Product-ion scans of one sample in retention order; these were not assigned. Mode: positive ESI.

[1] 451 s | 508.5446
81.0690 (I=158)
140.0677 (I=143)
141.0518 (I=125)
151.1076 (I=132)
164.9290 (I=136)
184.1300 (I=205)
189.1594 (I=123)
192.1125 (I=129)
241.0026 (I=167)
256.2656 (I=127)
262.9172 (I=127)
279.1504 (I=214)
284.2973 (I=123)
293.2055 (I=165)
327.2090 (I=129)
373.9563 (I=129)
483.2615 (I=145)
508.5410 (I=999)

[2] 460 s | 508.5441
109.1107 (I=175)
120.9106 (I=128)
135.0801 (I=116)
181.0519 (I=125)
204.1909 (I=154)
227.1753 (I=163)
301.1314 (I=118)
319.2220 (I=168)
339.2232 (I=116)
389.1689 (I=154)
406.2577 (I=128)
411.3821 (I=156)
419.2775 (I=118)
433.0652 (I=142)
488.3441 (I=173)
505.3315 (I=116)
505.3802 (I=154)
508.5432 (I=999)

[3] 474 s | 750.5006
138.0541 (I=260)
142.9472 (I=94)
178.1165 (I=97)
184.0732 (I=999)
186.0736 (I=135)
193.1252 (I=115)
204.0862 (I=106)
249.2750 (I=119)
267.2640 (I=104)
335.2510 (I=159)
365.2324 (I=144)
368.4342 (I=98)
385.2802 (I=107)
436.1942 (I=109)
605.5433 (I=179)
606.5559 (I=206)
630.6177 (I=107)
750.5031 (I=197)

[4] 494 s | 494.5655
90.1120 (I=63)
107.0440 (I=67)
121.0635 (I=125)
151.0806 (I=69)
163.1046 (I=75)
174.0514 (I=62)
239.1236 (I=61)
270.3116 (I=65)
272.2914 (I=70)
295.2647 (I=60)
318.8203 (I=60)
321.2634 (I=63)
333.2410 (I=61)
361.2688 (I=73)
370.9939 (I=68)
492.3252 (I=70)
492.5606 (I=66)
494.5700 (I=999)

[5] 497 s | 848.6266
85.1019 (I=47)
86.0987 (I=53)
116.1043 (I=51)
123.1147 (I=59)
133.0852 (I=152)
137.0948 (I=52)
161.1178 (I=47)
177.1151 (I=90)
184.0737 (I=999)
186.0754 (I=46)
204.0824 (I=93)
630.6211 (I=69)
661.6196 (I=123)
662.6142 (I=77)
757.4645 (I=51)
845.6989 (I=63)
845.8086 (I=47)
848.6218 (I=88)

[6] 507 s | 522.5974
140.0668 (I=75)
166.0856 (I=77)
176.9613 (I=102)
181.1105 (I=110)
184.0759 (I=95)
205.0835 (I=95)
215.1125 (I=77)
245.1552 (I=90)
251.1611 (I=92)
257.2270 (I=77)
265.1747 (I=89)
311.2560 (I=95)
322.3046 (I=83)
351.2566 (I=80)
425.3978 (I=89)
467.5718 (I=107)
479.1056 (I=89)
522.5980 (I=999)

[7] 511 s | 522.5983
95.0849 (I=95)
98.9833 (I=73)
139.0305 (I=69)
139.1155 (I=72)
151.1122 (I=70)
161.1253 (I=77)
165.0626 (I=78)
184.1349 (I=82)
187.0978 (I=81)
188.0698 (I=67)
227.1328 (I=68)
230.1355 (I=73)
253.1653 (I=75)
268.3106 (I=67)
384.3441 (I=84)
476.3767 (I=67)
506.5629 (I=106)
522.5966 (I=999)

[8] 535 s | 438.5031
95.0946 (I=206)
109.1006 (I=135)
119.0900 (I=128)
121.1072 (I=185)
137.1345 (I=169)
139.0711 (I=122)
140.0103 (I=126)
221.0804 (I=139)
221.1483 (I=128)
224.2333 (I=141)
270.2614 (I=128)
289.2464 (I=161)
294.2135 (I=122)
325.2124 (I=128)
397.1495 (I=124)
419.3419 (I=126)
423.3405 (I=139)
438.5043 (I=999)

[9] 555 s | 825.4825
86.0545 (I=60)
104.1090 (I=82)
184.0731 (I=999)
197.0478 (I=60)
211.2032 (I=60)
305.9807 (I=453)
321.2419 (I=69)
337.2846 (I=81)
463.3303 (I=68)
482.5402 (I=66)
522.6529 (I=61)
765.5533 (I=64)
766.5677 (I=74)
766.6316 (I=64)
822.6324 (I=77)
823.5505 (I=62)
823.6561 (I=97)
825.4849 (I=93)

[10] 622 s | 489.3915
71.9109 (I=235)
101.0711 (I=268)
110.0676 (I=244)
122.1154 (I=235)
123.1125 (I=235)
131.0851 (I=219)
165.1110 (I=244)
209.1138 (I=227)
242.2793 (I=227)
270.2449 (I=244)
337.3098 (I=223)
356.1971 (I=227)
385.2096 (I=264)
445.3572 (I=244)
470.3909 (I=252)
473.4049 (I=231)
487.3989 (I=516)
489.3916 (I=999)

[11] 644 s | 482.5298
226.2546 (I=54)
230.2478 (I=19)
240.2649 (I=29)
242.2814 (I=20)
254.2845 (I=248)
255.2871 (I=46)
258.2772 (I=80)
259.2875 (I=21)
271.3277 (I=17)
282.3159 (I=63)
283.2549 (I=23)
283.3167 (I=38)
286.3129 (I=28)
347.9803 (I=17)
464.5186 (I=140)
465.5227 (I=72)
480.5492 (I=329)
482.5296 (I=999)

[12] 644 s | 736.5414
125.0012 (I=86)
125.0923 (I=47)
184.0734 (I=999)
185.0746 (I=145)
186.0778 (I=97)
316.2909 (I=53)
495.2727 (I=53)
551.3310 (I=75)
552.3223 (I=56)
577.5159 (I=71)
593.5450 (I=77)
607.3888 (I=47)
608.3781 (I=64)
609.4047 (I=47)
663.4598 (I=114)
695.4656 (I=49)
733.5593 (I=71)
734.5674 (I=90)

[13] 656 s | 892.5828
132.1065 (I=86)
156.0883 (I=67)
167.9968 (I=72)
221.1390 (I=74)
225.1326 (I=120)
225.1794 (I=73)
228.2092 (I=71)
228.2753 (I=75)
229.1416 (I=82)
230.0925 (I=92)
230.1388 (I=999)
231.0855 (I=111)
231.1265 (I=479)
231.1736 (I=68)
232.1801 (I=73)
234.1845 (I=77)
269.0824 (I=86)
663.4611 (I=115)

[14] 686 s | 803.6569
114.0912 (I=52)
125.0041 (I=56)
139.0850 (I=57)
184.0735 (I=999)
185.0763 (I=61)
196.1362 (I=53)
207.1179 (I=56)
243.0895 (I=55)
264.2754 (I=69)
281.1460 (I=60)
361.2682 (I=56)
389.3128 (I=56)
623.5042 (I=112)
660.6047 (I=76)
661.6144 (I=118)
662.6177 (I=113)
800.6551 (I=64)
803.6676 (I=84)

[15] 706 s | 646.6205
97.1018 (I=129)
149.1372 (I=147)
184.0679 (I=123)
189.1648 (I=145)
238.2500 (I=116)
252.2667 (I=268)
255.2289 (I=127)
264.2679 (I=999)
265.2700 (I=216)
266.9128 (I=116)
282.2776 (I=430)
284.2897 (I=116)
292.3091 (I=120)
368.3765 (I=123)
614.6251 (I=222)
632.6320 (I=149)
644.5986 (I=141)
646.6183 (I=185)

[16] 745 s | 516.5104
123.0884 (I=75)
161.1330 (I=72)
173.0929 (I=85)
254.2776 (I=153)
284.3049 (I=74)
381.3168 (I=74)
431.4444 (I=70)
480.5142 (I=104)
481.5239 (I=83)
508.5449 (I=409)
508.6168 (I=106)
509.5431 (I=220)
510.5600 (I=999)
510.6233 (I=98)
510.6707 (I=71)
511.5646 (I=449)
512.5686 (I=156)
514.5353 (I=77)

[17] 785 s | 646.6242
111.0943 (I=90)
124.0831 (I=99)
125.0837 (I=100)
135.1148 (I=100)
137.1255 (I=115)
143.0823 (I=100)
143.1255 (I=95)
247.1673 (I=92)
252.2664 (I=166)
264.2679 (I=999)
265.2727 (I=94)
282.2768 (I=250)
283.2847 (I=99)
453.3731 (I=97)
630.6181 (I=112)
643.6252 (I=108)
644.5959 (I=450)
646.6276 (I=200)

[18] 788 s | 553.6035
97.1040 (I=39)
117.0921 (I=38)
124.0832 (I=46)
162.1063 (I=48)
255.3024 (I=48)
270.2905 (I=63)
270.3192 (I=42)
282.3165 (I=80)
285.1844 (I=44)
307.3100 (I=40)
487.3084 (I=46)
508.5440 (I=999)
509.5484 (I=308)
510.5554 (I=84)
520.5825 (I=43)
536.5912 (I=57)
550.6347 (I=240)
551.6329 (I=125)

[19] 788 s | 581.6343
124.0809 (I=110)
199.0569 (I=91)
202.0324 (I=109)
254.2870 (I=121)
282.3153 (I=165)
284.2922 (I=127)
299.3028 (I=94)
303.1461 (I=90)
331.1405 (I=90)
450.5167 (I=94)
466.5291 (I=105)
508.5376 (I=123)
529.7311 (I=104)
536.5772 (I=999)
537.5822 (I=384)
579.3157 (I=99)
579.3620 (I=110)
579.5197 (I=90)

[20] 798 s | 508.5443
126.1039 (I=109)
150.1220 (I=99)
157.0233 (I=92)
169.0632 (I=123)
184.0705 (I=106)
219.9795 (I=96)
225.1484 (I=102)
256.2606 (I=147)
256.8288 (I=92)
258.1270 (I=104)
259.0540 (I=96)
315.1577 (I=94)
391.0690 (I=121)
397.1382 (I=104)
442.1381 (I=94)
449.0995 (I=118)
459.4496 (I=111)
508.5460 (I=999)

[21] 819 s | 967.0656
143.0490 (I=73)
229.9968 (I=73)
230.8870 (I=77)
248.8978 (I=67)
261.0313 (I=69)
295.8762 (I=66)
301.1445 (I=63)
351.1133 (I=68)
624.0148 (I=110)
663.0452 (I=70)
742.1915 (I=67)
745.2490 (I=70)
767.6367 (I=69)
823.9266 (I=67)
832.2495 (I=83)
857.3467 (I=68)
922.0078 (I=999)
923.0147 (I=238)

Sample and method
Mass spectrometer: maXis
Run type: blank
Project: WinCF pH Experiments
Tags: cystic fibrosis
MassIVE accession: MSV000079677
